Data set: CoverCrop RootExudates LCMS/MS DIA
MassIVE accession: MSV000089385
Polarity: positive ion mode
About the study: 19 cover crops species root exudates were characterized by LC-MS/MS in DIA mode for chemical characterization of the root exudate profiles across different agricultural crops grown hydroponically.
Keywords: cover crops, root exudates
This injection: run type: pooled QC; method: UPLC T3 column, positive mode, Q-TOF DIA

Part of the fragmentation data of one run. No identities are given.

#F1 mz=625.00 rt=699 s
mass/charge, RA
98.962, 29.6
100.076, 41.7
201.047, 68.9
210.149, 34.6
279.094, 78.3
443.334, 33.3
457.349, 34.7
573.130, 100.0
574.130, 38.3
575.127, 28.8

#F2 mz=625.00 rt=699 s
mass/charge, RA
98.962, 35.0
100.076, 45.1
201.047, 72.2
210.149, 36.3
279.094, 76.5
413.325, 35.0
443.335, 36.2
457.350, 35.1
573.129, 100.0
574.129, 42.4

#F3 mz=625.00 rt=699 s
mass/charge, RA
98.962, 45.0
100.076, 52.2
124.088, 37.8
201.047, 89.5
279.094, 88.2
413.325, 44.2
443.335, 45.4
457.350, 48.6
573.130, 100.0
574.130, 44.3

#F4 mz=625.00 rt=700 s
mass/charge, RA
98.962, 40.2
100.076, 53.1
124.087, 40.7
201.047, 90.5
279.093, 100.0
301.076, 37.0
413.325, 37.1
443.333, 44.5
457.350, 43.3
573.128, 66.8

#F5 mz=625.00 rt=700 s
mass/charge, RA
98.962, 45.2
100.076, 58.2
124.087, 47.2
201.047, 98.7
279.094, 100.0
413.324, 41.5
443.334, 50.4
457.349, 53.6
487.360, 36.1
573.130, 43.9

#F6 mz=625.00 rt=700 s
mass/charge, RA
98.962, 49.8
100.076, 56.7
124.088, 43.2
201.047, 98.7
279.095, 100.0
301.075, 33.2
413.324, 40.3
443.335, 47.9
457.350, 51.1
487.360, 33.3

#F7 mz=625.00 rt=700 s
mass/charge, RA
98.961, 45.5
100.076, 65.9
124.087, 44.7
201.047, 91.1
279.094, 100.0
301.076, 33.5
413.324, 36.1
443.335, 49.3
457.351, 50.4
501.378, 31.0

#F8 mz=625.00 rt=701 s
mass/charge, RA
98.962, 41.4
100.076, 59.2
124.087, 41.6
201.047, 94.8
279.094, 100.0
301.075, 32.0
413.323, 33.6
443.334, 44.4
457.350, 49.0
501.377, 30.9

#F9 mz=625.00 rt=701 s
mass/charge, RA
98.962, 46.0
100.076, 58.3
124.088, 44.5
201.047, 84.6
279.094, 100.0
301.076, 32.1
413.324, 36.7
443.335, 47.4
457.350, 48.6
487.359, 31.8

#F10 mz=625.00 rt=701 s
mass/charge, RA
98.962, 46.7
100.076, 58.6
124.087, 38.2
201.047, 89.2
279.094, 100.0
301.076, 27.4
413.323, 37.2
443.335, 39.6
457.351, 49.4
487.361, 30.3

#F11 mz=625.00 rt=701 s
mass/charge, RA
98.962, 44.3
100.076, 46.9
124.087, 36.4
201.047, 90.9
279.094, 100.0
301.076, 31.3
413.324, 33.9
443.335, 43.7
457.350, 38.9
487.362, 28.1

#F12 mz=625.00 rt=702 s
mass/charge, RA
98.962, 47.3
100.076, 59.1
124.087, 43.4
201.047, 85.7
279.094, 100.0
301.075, 33.0
413.325, 33.4
443.334, 49.0
457.351, 47.3
487.361, 31.4

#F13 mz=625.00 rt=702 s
mass/charge, RA
98.962, 45.6
100.076, 64.7
124.087, 40.0
201.047, 95.6
279.094, 100.0
301.076, 31.8
413.324, 32.3
443.335, 44.6
457.350, 42.8
487.362, 30.2

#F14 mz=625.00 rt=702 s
mass/charge, RA
98.961, 48.0
100.076, 64.0
124.088, 47.3
201.047, 92.6
279.094, 100.0
301.076, 35.8
413.325, 42.3
443.334, 48.0
457.349, 45.8
487.362, 35.3

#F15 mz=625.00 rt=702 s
mass/charge, RA
98.962, 46.7
100.076, 56.7
124.087, 40.1
201.047, 89.9
279.094, 100.0
301.076, 30.5
413.324, 36.6
443.336, 49.6
457.350, 47.7
487.360, 33.5

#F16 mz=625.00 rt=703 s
mass/charge, RA
98.962, 46.6
100.076, 56.8
124.088, 39.6
201.047, 98.1
279.094, 100.0
301.076, 32.7
399.310, 27.6
413.324, 34.8
443.335, 40.0
457.350, 44.6

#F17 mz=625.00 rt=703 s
mass/charge, RA
98.962, 44.1
100.076, 54.2
124.088, 41.2
201.047, 91.3
279.095, 100.0
301.077, 31.5
413.324, 32.7
443.335, 43.6
457.351, 41.3
487.362, 33.3

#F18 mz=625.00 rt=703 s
mass/charge, RA
98.962, 40.5
100.076, 56.6
124.087, 39.3
201.047, 100.0
279.094, 99.7
301.075, 31.0
413.324, 28.6
443.334, 38.2
457.351, 36.8
487.361, 29.7

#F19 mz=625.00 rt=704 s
mass/charge, RA
98.962, 39.3
100.076, 57.3
124.088, 36.9
201.047, 92.1
279.094, 100.0
301.076, 34.3
413.326, 36.6
443.335, 42.6
457.351, 45.6
487.360, 27.1

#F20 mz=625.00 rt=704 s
mass/charge, RA
98.962, 38.5
100.076, 49.8
124.087, 39.5
201.047, 91.0
279.094, 100.0
301.076, 31.5
413.323, 32.0
443.335, 43.3
457.350, 37.6
487.363, 29.3

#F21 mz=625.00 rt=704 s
mass/charge, RA
98.962, 39.6
100.076, 58.5
124.087, 41.3
201.047, 99.6
279.095, 100.0
301.076, 34.0
413.323, 29.6
443.335, 40.1
457.350, 37.5
487.360, 29.0

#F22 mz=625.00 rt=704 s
mass/charge, RA
98.962, 45.3
100.076, 60.4
124.087, 40.9
201.047, 98.3
279.094, 100.0
301.077, 35.8
413.324, 36.9
443.334, 50.4
457.351, 48.5
487.361, 29.8

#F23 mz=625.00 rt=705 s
mass/charge, RA
98.962, 49.8
100.076, 55.5
124.087, 41.7
201.047, 100.0
279.094, 98.7
301.076, 28.4
413.324, 36.4
443.335, 48.9
457.351, 46.8
487.361, 30.8

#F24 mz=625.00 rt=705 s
mass/charge, RA
98.962, 38.6
100.076, 53.5
124.088, 34.1
201.047, 83.0
279.094, 100.0
301.076, 33.9
413.324, 30.0
443.334, 43.4
457.350, 37.7
487.361, 26.6

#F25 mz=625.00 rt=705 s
mass/charge, RA
98.961, 40.0
100.076, 56.3
124.087, 38.1
201.047, 94.1
279.094, 100.0
301.076, 34.5
413.323, 30.6
443.335, 45.4
457.351, 38.1
501.378, 25.5

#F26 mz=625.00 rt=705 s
mass/charge, RA
98.962, 38.2
100.076, 53.6
124.088, 43.1
201.047, 84.3
279.094, 100.0
301.076, 26.7
399.309, 25.9
413.324, 30.4
443.335, 41.8
457.350, 40.9

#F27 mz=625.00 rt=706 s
mass/charge, RA
98.962, 44.5
100.076, 60.4
124.087, 42.4
201.047, 97.8
250.179, 31.5
279.094, 100.0
284.295, 65.5
413.324, 32.7
443.335, 44.6
457.350, 41.3

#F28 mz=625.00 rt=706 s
mass/charge, RA
98.962, 33.5
100.076, 46.5
124.086, 29.4
201.047, 76.0
250.178, 32.8
279.094, 81.1
284.296, 100.0
406.329, 27.6
443.334, 34.8
457.351, 28.6

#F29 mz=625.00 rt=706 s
mass/charge, RA
98.962, 20.1
100.076, 30.0
124.087, 17.9
201.047, 47.4
250.179, 26.6
279.094, 47.8
284.295, 100.0
285.298, 20.2
443.336, 19.7
457.349, 17.6

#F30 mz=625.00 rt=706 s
mass/charge, RA
98.961, 12.8
100.076, 20.3
124.087, 12.4
201.047, 30.4
250.179, 20.3
279.094, 35.2
284.295, 100.0
285.299, 17.6
443.335, 14.3
457.351, 13.7

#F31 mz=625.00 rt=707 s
mass/charge, RA
98.962, 10.7
100.076, 15.7
124.087, 9.6
201.047, 26.6
250.179, 14.8
279.094, 28.5
284.296, 100.0
285.299, 18.2
443.335, 12.2
457.350, 10.7

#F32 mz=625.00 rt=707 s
mass/charge, RA
98.962, 11.7
100.076, 14.9
124.087, 10.8
201.047, 24.9
250.179, 11.4
279.094, 23.6
284.296, 100.0
285.299, 19.4
443.335, 11.5
457.350, 11.0

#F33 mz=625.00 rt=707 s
mass/charge, RA
98.962, 11.7
100.076, 17.0
124.087, 11.9
201.047, 27.2
279.094, 32.2
284.295, 100.0
285.299, 18.6
301.076, 10.2
443.335, 12.3
457.350, 10.6

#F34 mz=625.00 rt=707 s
mass/charge, RA
100.076, 19.5
124.088, 13.3
201.047, 31.8
279.094, 34.1
283.207, 12.9
284.296, 100.0
285.298, 15.7
443.335, 13.6
457.352, 14.9
554.370, 12.9

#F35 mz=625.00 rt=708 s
mass/charge, RA
98.962, 17.6
100.076, 29.2
124.088, 20.6
201.047, 47.0
279.094, 53.6
284.296, 100.0
406.330, 16.8
443.335, 21.2
457.351, 18.9
554.371, 17.1

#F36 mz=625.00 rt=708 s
mass/charge, RA
98.962, 35.6
100.076, 52.0
124.088, 34.5
201.047, 79.9
279.094, 85.7
284.295, 100.0
406.330, 30.5
443.336, 30.7
457.349, 30.5
554.370, 32.8

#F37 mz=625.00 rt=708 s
mass/charge, RA
98.962, 39.5
100.076, 54.8
124.087, 40.9
201.047, 99.5
279.094, 100.0
284.295, 68.3
301.076, 32.6
443.334, 37.9
457.350, 36.8
554.371, 44.1

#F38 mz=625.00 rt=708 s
mass/charge, RA
98.962, 38.4
100.076, 56.2
124.087, 39.2
201.047, 93.9
279.094, 100.0
284.296, 38.7
443.335, 36.8
457.349, 38.1
487.360, 30.9
554.370, 45.0

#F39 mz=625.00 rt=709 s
mass/charge, RA
98.961, 37.6
100.076, 61.2
124.087, 39.0
201.047, 100.0
279.094, 95.5
301.076, 34.5
443.335, 47.0
457.350, 43.7
554.370, 53.7
573.473, 46.6

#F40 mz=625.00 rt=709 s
mass/charge, RA
98.962, 29.1
100.076, 48.8
124.087, 31.6
201.047, 94.0
279.094, 100.0
301.076, 30.4
443.334, 31.2
457.350, 29.6
554.371, 39.3
573.472, 51.7

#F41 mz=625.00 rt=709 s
mass/charge, RA
98.962, 39.8
100.076, 57.1
124.087, 39.9
201.047, 85.3
228.232, 43.1
279.095, 100.0
443.335, 38.5
457.349, 37.7
554.370, 53.0
573.473, 59.0

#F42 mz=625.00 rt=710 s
mass/charge, RA
100.076, 53.7
124.087, 35.7
201.047, 95.8
228.233, 37.6
279.094, 100.0
443.335, 44.0
457.350, 38.5
554.373, 51.9
554.874, 34.9
573.471, 44.1

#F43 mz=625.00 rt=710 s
mass/charge, RA
98.962, 34.9
100.076, 45.7
124.088, 33.8
201.047, 87.9
228.234, 30.7
279.094, 100.0
443.336, 31.1
457.350, 30.9
554.372, 43.6
554.872, 28.9

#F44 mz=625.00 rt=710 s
mass/charge, RA
98.962, 39.3
100.076, 51.8
124.087, 32.4
201.047, 86.1
279.095, 100.0
301.076, 32.2
443.335, 34.6
457.352, 33.1
487.363, 26.5
554.372, 48.6

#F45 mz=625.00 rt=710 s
mass/charge, RA
98.962, 33.4
100.076, 53.8
124.088, 37.7
201.047, 98.5
279.095, 100.0
301.077, 31.5
443.336, 33.6
457.350, 34.5
487.364, 35.0
554.371, 51.9

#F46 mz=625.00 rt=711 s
mass/charge, RA
98.962, 38.0
100.076, 59.1
124.088, 39.3
201.047, 94.7
279.094, 100.0
301.078, 30.6
413.324, 29.5
443.334, 40.7
457.350, 36.5
554.372, 57.9

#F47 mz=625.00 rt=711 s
mass/charge, RA
98.962, 32.3
100.076, 46.3
124.087, 34.7
201.047, 90.7
279.094, 100.0
301.077, 35.1
443.335, 35.1
457.349, 33.4
554.370, 45.3
554.873, 27.2

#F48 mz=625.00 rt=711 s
mass/charge, RA
98.962, 36.4
100.076, 52.0
124.087, 39.9
201.047, 91.1
279.094, 100.0
301.076, 28.3
443.335, 34.4
457.350, 33.6
554.371, 44.6
559.133, 31.6

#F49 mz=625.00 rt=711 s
mass/charge, RA
98.963, 34.1
100.076, 50.0
124.088, 36.1
201.047, 85.3
279.094, 100.0
301.077, 29.2
443.334, 34.8
457.349, 31.6
554.372, 44.8
559.134, 62.7

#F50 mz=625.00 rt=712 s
mass/charge, RA
98.962, 24.5
100.076, 34.6
124.087, 25.9
201.047, 61.6
279.094, 64.1
443.334, 25.1
554.371, 30.7
559.131, 100.0
560.133, 45.7
561.131, 32.2

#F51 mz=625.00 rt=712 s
mass/charge, RA
98.962, 12.5
100.076, 20.4
124.087, 13.2
201.047, 32.2
279.094, 32.1
443.335, 13.6
554.370, 14.6
559.132, 100.0
560.134, 49.0
561.132, 34.0

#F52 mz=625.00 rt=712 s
mass/charge, RA
100.076, 9.8
201.047, 17.0
267.000, 7.8
279.095, 17.5
355.070, 8.0
554.370, 8.0
559.133, 100.0
560.133, 48.5
561.131, 34.9
562.132, 10.6

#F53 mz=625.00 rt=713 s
mass/charge, RA
100.076, 6.5
201.047, 12.5
267.000, 8.3
279.095, 12.1
281.051, 7.8
355.071, 8.7
559.132, 100.0
560.133, 48.8
561.131, 34.0
562.131, 12.8

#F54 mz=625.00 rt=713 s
mass/charge, RA
100.076, 4.5
201.047, 8.0
267.000, 7.9
279.094, 8.0
281.052, 8.1
355.070, 8.0
559.132, 100.0
560.133, 48.7
561.131, 35.5
562.131, 13.2

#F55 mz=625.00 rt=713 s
mass/charge, RA
201.047, 5.2
267.001, 8.3
279.094, 6.2
281.052, 7.8
355.071, 8.3
559.132, 100.0
560.133, 48.6
561.131, 34.7
562.130, 12.1
563.130, 4.4

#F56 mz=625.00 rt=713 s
mass/charge, RA
201.046, 5.0
267.000, 8.1
279.095, 5.4
281.052, 8.0
355.071, 8.2
559.132, 100.0
560.133, 49.1
561.131, 36.1
562.131, 12.8
563.130, 4.6

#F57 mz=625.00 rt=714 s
mass/charge, RA
201.047, 4.5
207.033, 4.8
267.000, 8.0
281.052, 7.8
355.070, 8.7
559.132, 100.0
560.133, 49.1
561.131, 35.9
562.130, 12.7
563.130, 4.5

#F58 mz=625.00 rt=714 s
mass/charge, RA
201.047, 5.8
207.033, 4.9
267.000, 8.6
279.094, 5.9
281.052, 8.3
355.071, 8.8
559.132, 100.0
560.133, 48.3
561.131, 36.2
562.131, 12.8

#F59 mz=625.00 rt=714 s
mass/charge, RA
201.047, 5.3
267.000, 8.1
279.094, 5.1
281.052, 8.2
355.070, 8.2
494.566, 4.9
559.132, 100.0
560.133, 49.2
561.130, 35.1
562.131, 12.2

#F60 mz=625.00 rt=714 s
mass/charge, RA
201.047, 5.1
267.000, 7.9
279.094, 5.4
281.052, 7.9
355.070, 8.2
494.566, 5.2
559.132, 100.0
560.132, 48.6
561.130, 35.6
562.130, 12.5

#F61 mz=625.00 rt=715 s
mass/charge, RA
201.047, 7.0
267.000, 8.0
279.093, 7.0
281.052, 7.5
355.070, 8.7
494.567, 5.8
559.132, 100.0
560.132, 48.1
561.131, 35.9
562.130, 12.1

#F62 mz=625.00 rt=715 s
mass/charge, RA
201.047, 8.7
267.000, 7.5
279.094, 9.7
281.052, 8.0
355.070, 8.2
494.566, 6.4
559.132, 100.0
560.132, 49.7
561.130, 35.2
562.130, 12.0

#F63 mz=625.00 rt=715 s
mass/charge, RA
100.076, 7.3
201.047, 12.4
267.000, 7.8
279.093, 13.0
355.070, 7.7
494.565, 7.1
559.132, 100.0
560.133, 48.7
561.130, 35.6
562.130, 11.9

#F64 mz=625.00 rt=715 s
mass/charge, RA
100.076, 12.1
201.047, 19.3
279.094, 20.8
355.071, 8.8
443.335, 8.4
494.568, 9.3
559.132, 100.0
560.133, 50.4
561.131, 33.2
562.131, 10.0

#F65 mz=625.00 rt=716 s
mass/charge, RA
100.077, 24.0
124.088, 17.5
201.047, 33.9
279.094, 38.4
301.077, 12.6
443.336, 14.3
494.566, 11.8
559.132, 100.0
560.132, 47.2
561.131, 33.4

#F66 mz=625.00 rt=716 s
mass/charge, RA
98.962, 23.6
100.076, 43.0
124.088, 27.4
201.047, 60.1
279.094, 68.8
310.311, 33.9
443.335, 25.4
559.133, 100.0
560.133, 43.2
561.130, 31.9

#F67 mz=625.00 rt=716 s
mass/charge, RA
95.086, 42.2
100.076, 74.9
121.101, 41.9
124.087, 39.7
135.117, 44.5
201.046, 92.3
275.274, 42.7
279.094, 100.0
310.311, 84.1
559.132, 66.1

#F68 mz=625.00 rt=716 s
mass/charge, RA
95.086, 51.6
97.102, 55.3
100.076, 70.0
121.101, 45.9
135.117, 59.9
201.047, 88.5
275.274, 54.7
279.093, 99.4
293.284, 50.1
310.311, 100.0

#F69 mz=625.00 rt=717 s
mass/charge, RA
95.086, 44.5
97.102, 51.8
100.076, 46.5
121.102, 42.4
135.117, 48.8
201.047, 64.7
275.274, 54.7
279.094, 67.0
293.285, 46.9
310.312, 100.0

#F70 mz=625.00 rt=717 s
mass/charge, RA
95.086, 45.1
97.102, 49.2
100.076, 45.5
121.102, 44.8
135.117, 55.6
201.046, 54.6
275.274, 54.5
279.094, 58.5
293.285, 52.0
310.312, 100.0

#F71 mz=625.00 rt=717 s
mass/charge, RA
95.086, 43.7
97.101, 45.3
100.076, 46.4
135.117, 52.2
201.047, 54.6
275.274, 51.4
279.094, 54.8
293.285, 44.2
310.312, 100.0
603.445, 52.2

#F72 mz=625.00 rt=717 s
mass/charge, RA
97.102, 53.6
100.076, 52.8
121.101, 45.4
135.117, 52.9
201.047, 57.3
275.273, 54.4
279.094, 66.1
293.285, 47.8
310.311, 100.0
603.445, 87.3

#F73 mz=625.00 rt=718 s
mass/charge, RA
100.076, 44.3
135.117, 35.2
201.047, 58.7
275.274, 37.5
279.093, 51.9
310.311, 72.5
515.393, 37.4
559.419, 60.7
577.346, 64.4
603.445, 100.0

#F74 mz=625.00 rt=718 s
mass/charge, RA
100.076, 39.5
201.047, 54.9
279.094, 55.0
310.312, 44.6
427.340, 39.4
471.366, 39.1
515.393, 49.4
559.419, 79.2
577.347, 85.0
603.445, 100.0

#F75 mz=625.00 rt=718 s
mass/charge, RA
100.076, 32.1
201.047, 51.8
279.094, 54.9
383.313, 36.7
427.339, 49.3
471.366, 54.3
515.393, 72.9
559.419, 87.5
577.347, 100.0
603.445, 91.1

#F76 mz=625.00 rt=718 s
mass/charge, RA
201.047, 47.4
279.094, 47.0
383.314, 41.4
427.340, 63.7
471.366, 75.4
515.392, 85.9
559.418, 91.1
577.347, 100.0
578.350, 30.4
603.445, 71.4

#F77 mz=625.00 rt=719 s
mass/charge, RA
201.047, 46.0
279.094, 43.8
383.313, 40.7
427.340, 77.3
471.366, 92.2
515.392, 100.0
559.418, 84.6
577.346, 93.8
578.350, 28.4
603.445, 51.3

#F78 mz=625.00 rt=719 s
mass/charge, RA
201.047, 39.7
279.094, 41.7
383.314, 37.5
427.340, 81.2
471.367, 100.0
515.393, 97.5
516.396, 27.8
559.419, 72.1
577.347, 81.8
603.444, 36.8

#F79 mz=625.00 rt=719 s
mass/charge, RA
201.047, 34.9
279.094, 36.7
383.313, 26.7
427.340, 75.5
471.367, 100.0
472.369, 24.1
515.392, 85.7
516.397, 23.6
559.419, 53.7
577.347, 55.2

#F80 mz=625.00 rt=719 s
mass/charge, RA
100.076, 23.3
201.047, 43.4
279.094, 44.0
383.313, 23.8
427.340, 75.5
471.366, 100.0
472.370, 25.8
515.392, 81.6
559.419, 38.8
577.347, 39.3

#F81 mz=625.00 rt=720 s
mass/charge, RA
100.076, 30.5
201.047, 50.9
279.093, 52.0
427.339, 71.0
443.333, 23.0
471.365, 100.0
472.369, 24.9
515.392, 72.5
559.418, 32.4
577.348, 28.0

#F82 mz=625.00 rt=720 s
mass/charge, RA
98.962, 25.9
100.076, 41.1
124.088, 29.4
201.047, 67.4
279.094, 75.2
427.339, 74.9
443.334, 29.1
471.366, 100.0
515.391, 71.2
559.418, 29.7

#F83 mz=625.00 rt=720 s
mass/charge, RA
98.962, 32.8
100.076, 47.9
124.087, 44.6
201.047, 96.8
279.094, 100.0
301.075, 29.9
427.339, 72.9
443.334, 39.7
471.366, 92.0
515.393, 57.3

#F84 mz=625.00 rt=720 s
mass/charge, RA
98.962, 34.8
100.076, 55.8
124.087, 43.4
201.047, 99.8
279.094, 100.0
301.076, 31.9
427.340, 51.7
443.335, 40.3
471.366, 60.6
515.392, 42.8

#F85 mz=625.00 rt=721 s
mass/charge, RA
100.076, 57.1
124.087, 36.2
201.046, 95.8
279.094, 100.0
284.295, 45.2
301.076, 32.0
427.340, 31.8
443.334, 36.7
471.365, 43.1
487.362, 30.9

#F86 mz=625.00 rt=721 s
mass/charge, RA
98.962, 29.0
100.076, 47.6
124.088, 36.8
201.047, 92.0
279.094, 100.0
284.295, 63.8
301.077, 29.3
341.305, 25.4
443.335, 32.3
457.350, 25.6

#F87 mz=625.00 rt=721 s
mass/charge, RA
98.962, 27.0
100.076, 44.3
124.087, 33.4
201.047, 87.5
279.094, 85.4
284.295, 100.0
301.076, 25.1
341.306, 30.1
443.334, 31.8
487.362, 24.9

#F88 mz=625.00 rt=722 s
mass/charge, RA
100.076, 34.6
124.088, 25.6
201.047, 54.4
279.094, 68.7
284.295, 100.0
285.299, 19.7
301.075, 19.5
341.305, 20.1
443.333, 23.0
457.349, 19.1

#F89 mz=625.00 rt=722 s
mass/charge, RA
98.962, 16.1
100.076, 29.4
124.088, 22.4
201.047, 54.7
279.094, 55.2
284.295, 100.0
285.299, 17.4
301.076, 16.9
443.334, 21.0
457.350, 16.6

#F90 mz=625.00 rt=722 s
mass/charge, RA
98.962, 15.0
100.076, 29.0
124.088, 24.9
201.047, 49.2
279.094, 53.0
284.295, 100.0
285.298, 19.6
301.076, 15.8
443.335, 19.0
457.349, 14.3

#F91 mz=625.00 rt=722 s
mass/charge, RA
98.961, 16.9
100.076, 35.5
124.088, 25.5
201.047, 58.8
279.094, 65.2
284.295, 100.0
285.298, 17.1
443.335, 21.6
457.352, 18.5
487.360, 16.8

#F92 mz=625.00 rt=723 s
mass/charge, RA
100.076, 47.3
124.087, 35.8
201.047, 74.8
279.094, 84.1
284.295, 100.0
285.299, 21.1
301.076, 23.2
443.334, 33.7
457.349, 22.1
487.360, 21.8

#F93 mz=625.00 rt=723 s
mass/charge, RA
98.962, 26.1
100.076, 50.5
124.086, 32.4
201.046, 91.8
279.094, 100.0
284.295, 80.4
301.077, 29.5
443.334, 35.3
457.349, 24.2
487.361, 23.7

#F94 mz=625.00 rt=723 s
mass/charge, RA
98.962, 28.2
100.076, 60.3
124.087, 46.1
201.047, 90.0
279.094, 100.0
284.296, 56.4
399.309, 27.5
443.335, 40.5
457.350, 30.8
487.362, 28.6

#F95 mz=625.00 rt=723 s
mass/charge, RA
98.962, 31.2
100.076, 68.0
124.087, 44.8
201.047, 95.5
279.094, 100.0
284.296, 33.6
301.077, 29.4
443.335, 43.0
457.350, 32.8
487.362, 29.3

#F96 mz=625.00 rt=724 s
mass/charge, RA
98.962, 25.6
100.076, 53.7
124.087, 37.9
201.046, 91.1
279.094, 100.0
301.075, 23.0
399.309, 22.6
443.334, 37.0
457.349, 26.5
487.360, 23.9

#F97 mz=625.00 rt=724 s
mass/charge, RA
98.962, 27.3
100.076, 57.4
124.087, 35.1
201.047, 96.6
279.094, 100.0
301.076, 25.6
399.308, 23.7
443.336, 41.9
457.351, 26.5
487.360, 23.7

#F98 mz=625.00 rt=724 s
mass/charge, RA
98.961, 28.1
100.076, 58.7
124.088, 46.6
201.047, 94.6
279.094, 100.0
399.308, 26.4
443.334, 40.5
457.351, 27.9
487.362, 26.9
496.296, 28.9

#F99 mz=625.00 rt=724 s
mass/charge, RA
98.962, 24.4
100.076, 48.7
124.087, 41.3
201.047, 85.1
279.094, 100.0
301.076, 25.4
443.334, 35.6
457.351, 28.0
496.297, 26.0
583.392, 22.4

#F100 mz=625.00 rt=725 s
mass/charge, RA
98.962, 26.6
100.076, 53.1
124.087, 41.9
201.047, 100.0
279.094, 99.2
301.076, 31.5
443.334, 38.6
457.351, 33.1
487.362, 30.9
583.391, 29.7
